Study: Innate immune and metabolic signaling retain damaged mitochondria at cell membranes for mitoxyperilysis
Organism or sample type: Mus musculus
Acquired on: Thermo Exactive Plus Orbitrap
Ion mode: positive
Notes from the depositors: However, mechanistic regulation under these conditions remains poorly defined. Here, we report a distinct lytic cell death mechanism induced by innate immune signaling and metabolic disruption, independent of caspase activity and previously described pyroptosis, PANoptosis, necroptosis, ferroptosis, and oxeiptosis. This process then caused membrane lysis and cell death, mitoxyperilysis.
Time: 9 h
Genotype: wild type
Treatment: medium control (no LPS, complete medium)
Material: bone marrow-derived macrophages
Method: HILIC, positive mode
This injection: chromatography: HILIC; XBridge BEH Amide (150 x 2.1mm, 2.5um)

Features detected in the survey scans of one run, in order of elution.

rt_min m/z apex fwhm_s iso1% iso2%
8.90 316.775 9.5e5 47 - -
8.90 120.065 4.8e5 14 - -
8.90 239.148 3.9e5 33 - -
8.90 706.536 3.5e5 50 39 -
8.90 434.690 3.4e5 50 - -
8.90 195.123 3.1e5 36 - -
8.90 713.064 2.3e5 38 - -
8.94 196.865 2.6e6 52 - -
8.94 258.817 1.7e6 54 - -
8.94 432.693 5.5e5 47 - -
8.98 344.206 2.6e6 12 18 -
8.98 321.130 1.5e6 12 14 -
8.98 135.080 1.4e6 12 - -
8.98 299.148 1.2e6 12 15 -
8.98 372.737 1.1e6 47 - -
8.98 165.076 1.0e6 9 - -
8.98 173.078 9.6e5 43 - -
8.98 305.156 4.4e5 36 - -
8.98 428.699 2.6e5 45 - -
9.02 85.040 2.1e6 28 - -
9.02 314.778 1.5e6 47 - -
9.02 312.781 9.3e5 50 - -
9.02 374.734 8.9e5 47 - -
9.02 430.696 6.7e5 45 - -
9.02 338.049 6.3e5 28 - -
9.02 343.005 5.6e5 31 - -
9.02 340.046 4.6e5 35 - -
9.02 345.002 4.2e5 35 - -
9.02 238.045 3.8e5 17 - -
9.02 194.081 3.8e5 17 - -
9.02 376.731 3.7e5 47 - -
9.02 732.552 3.2e5 45 41 -
9.02 336.052 3.1e5 33 - -
9.02 341.008 2.9e5 38 - -
9.02 347.960 2.8e5 47 - -
9.02 177.043 2.7e5 33 - -
9.02 490.652 2.5e5 43 - -
9.02 349.957 2.5e5 47 - -
9.02 179.040 2.5e5 35 - -
9.02 488.655 2.4e5 38 - -
9.02 346.999 2.3e5 31 - -
9.02 715.062 2.1e5 26 - -
9.02 711.067 2.0e5 26 - -
9.02 183.996 1.9e5 36 - -
9.06 700.570 8.9e5 12 - -
9.06 127.050 5.3e5 14 - -
9.06 722.552 3.8e5 21 47 -
9.06 682.559 2.1e5 7 - -
9.10 311.105 1.1e6 9 - -
9.14 183.162 1.3e6 87 - -
9.14 185.159 3.9e5 84 - -
9.18 200.859 8.1e5 57 - -
9.18 209.151 2.0e5 9 - -
9.22 460.269 4.8e5 17 - -
9.22 123.055 3.9e5 40 - -
9.22 314.341 2.2e5 66 - -
9.22 492.649 1.9e5 100 - -
9.26 168.065 2.0e6 38 8 -
9.26 224.029 3.6e5 26 - -
9.29 150.055 1.4e6 36 6 -
9.29 254.938 1.3e6 12 - -
9.29 107.967 8.6e5 14 - -
9.29 213.196 8.3e5 148 15 -
9.29 425.214 7.3e5 28 20 -
9.29 116.082 6.4e5 83 - -
9.29 161.018 6.1e5 19 - -
9.29 254.222 5.7e5 31 - -
9.29 115.050 5.0e5 12 - -
9.29 153.063 4.1e5 17 - -
9.29 312.896 3.6e5 12 - -
9.29 272.137 3.2e5 14 - -
9.29 209.115 3.1e5 43 - -
9.29 190.047 2.5e5 14 - -
9.29 834.522 2.3e5 43 50 -
9.29 526.862 2.1e5 17 - -
9.29 218.969 2.1e5 21 - -
9.29 782.564 2.1e5 26 - -
9.29 314.893 2.1e5 9 - -
9.29 393.296 2.0e5 19 - -
9.29 132.077 1.8e5 62 - -
9.33 183.099 1.7e6 26 10 -
9.33 437.028 9.4e5 9 - -
9.33 201.089 7.6e5 24 - -
9.33 441.297 7.5e5 19 29 -
9.33 193.131 7.3e5 26 - -
9.33 365.192 7.1e5 31 24 -
9.33 494.986 4.8e5 9 - -
9.33 187.144 4.4e5 57 - -
9.33 373.061 4.2e5 9 - -
9.33 274.105 4.0e5 19 - -
9.33 213.109 3.4e5 24 - -
9.33 439.024 3.2e5 9 - -
9.33 114.037 3.0e5 9 - -
9.33 256.935 2.9e5 12 - -
9.33 157.975 2.1e5 21 - -
9.33 213.146 2.0e5 45 - -
9.33 167.079 1.9e5 28 - -
9.37 408.194 6.5e5 14 31 -
9.37 130.159 5.0e5 132 - -
9.37 393.158 4.8e5 9 - -
9.37 384.771 3.0e5 26 - -
9.37 185.048 2.2e5 33 - -
9.41 128.082 6.0e5 10 - -
9.41 119.081 5.4e5 14 - -
9.41 126.103 4.1e5 14 - -
9.41 102.066 3.9e5 14 - -
9.41 145.097 3.8e5 10 - -
9.41 146.092 3.6e5 12 - -
9.41 87.055 3.3e5 14 - -
9.41 74.079 3.1e5 36 - -
9.41 125.082 2.8e5 17 - -
9.41 113.071 2.6e5 33 - -
9.45 98.919 3.6e5 106 - -
9.45 74.113 2.2e5 12 - -
9.45 667.949 2.0e5 19 98 -
9.49 258.279 8.3e5 40 19 -
9.49 526.361 2.8e5 26 - -
9.49 445.969 2.1e5 19 - -
9.49 290.141 1.9e5 26 - -
9.49 185.049 1.8e5 33 - -
9.53 85.040 1.2e6 10 - -
9.53 579.268 4.2e5 10 - -
9.57 138.906 2.4e6 29 - -
9.57 140.903 1.6e6 29 - -
9.57 96.922 1.1e6 99 - -
9.57 316.775 9.6e5 50 - -
9.57 312.781 9.5e5 50 - -
9.57 430.696 5.2e5 50 - -
9.57 260.814 3.7e5 45 - -
9.57 318.773 3.3e5 50 - -
9.57 385.273 3.1e5 10 - -
9.57 142.900 2.7e5 26 - -
9.57 343.005 2.6e5 14 - -
9.57 272.794 2.3e5 29 - -
9.61 258.817 1.9e6 45 - -
9.61 314.778 1.5e6 48 - -
9.61 372.737 9.4e5 50 - -
9.61 200.859 8.4e5 48 - -
9.61 374.734 8.0e5 48 - -
9.61 370.740 5.2e5 45 - -
9.61 185.159 4.8e5 74 - -
9.61 298.310 2.1e5 26 - -
9.65 555.266 1.8e6 10 24 -
9.65 240.207 7.6e5 45 17 -
9.65 613.224 7.0e5 10 - -
9.65 511.302 6.6e5 10 - -
9.65 199.180 5.8e5 48 14 -
9.65 493.292 3.8e5 10 - -
9.65 671.183 3.0e5 10 - -
9.65 362.173 2.4e5 12 - -
9.65 394.196 2.3e5 14 - -
9.69 460.268 2.2e6 12 - -
9.69 473.264 1.8e6 10 - -
9.69 432.237 1.1e6 10 - -
9.69 281.095 1.1e6 10 - -
9.69 119.085 4.6e5 10 - -
9.69 663.452 2.7e5 12 - -
9.73 161.018 2.1e6 12 - -
9.77 123.079 2.3e6 24 - -
9.77 144.982 2.1e6 64 - -
9.77 81.045 1.2e6 24 - -
9.77 268.998 1.1e6 24 - -
9.77 146.980 9.8e5 66 - -
9.77 217.985 5.3e5 14 - -
9.77 244.953 4.3e5 17 - -
9.77 163.034 4.0e5 12 - -
9.77 103.955 3.4e5 62 - -
9.77 194.154 3.1e5 55 - -
9.77 121.966 2.2e5 38 - -
9.77 762.617 1.9e5 45 - -
9.81 186.995 1.8e6 26 - -
9.81 311.257 4.6e5 12 - -
9.81 505.253 3.1e5 9 - -
9.81 750.539 2.4e5 12 54 -
9.81 149.018 2.3e5 14 - -
9.81 488.655 1.9e5 45 - -
9.85 786.598 9.9e5 12 51 26
9.85 236.032 4.2e5 14 - -
9.85 724.524 3.5e5 17 - -
9.85 808.580 3.0e5 9 - -
9.85 767.573 1.9e5 28 - -
9.89 138.091 1.3e6 116 - -
9.89 758.566 8.0e5 9 53 -
9.89 782.564 6.2e5 12 44 -
9.89 182.190 4.2e5 24 - -
9.89 144.065 3.9e5 14 - -
9.89 125.071 3.1e5 21 - -
9.89 192.069 2.9e5 12 - -
9.89 293.190 2.4e5 17 - -
9.89 757.662 2.1e5 40 - -
9.89 74.113 1.9e5 28 - -
9.89 214.050 1.9e5 9 - -
9.89 728.556 1.9e5 10 - -
9.93 732.551 2.6e6 12 44 -
9.93 415.210 2.3e6 10 - -
9.93 760.582 2.2e6 14 50 15
9.93 460.268 1.7e6 10 - -
9.93 702.540 5.8e5 14 35 -
9.93 754.532 5.4e5 10 - -
9.93 746.604 2.8e5 14 46 -
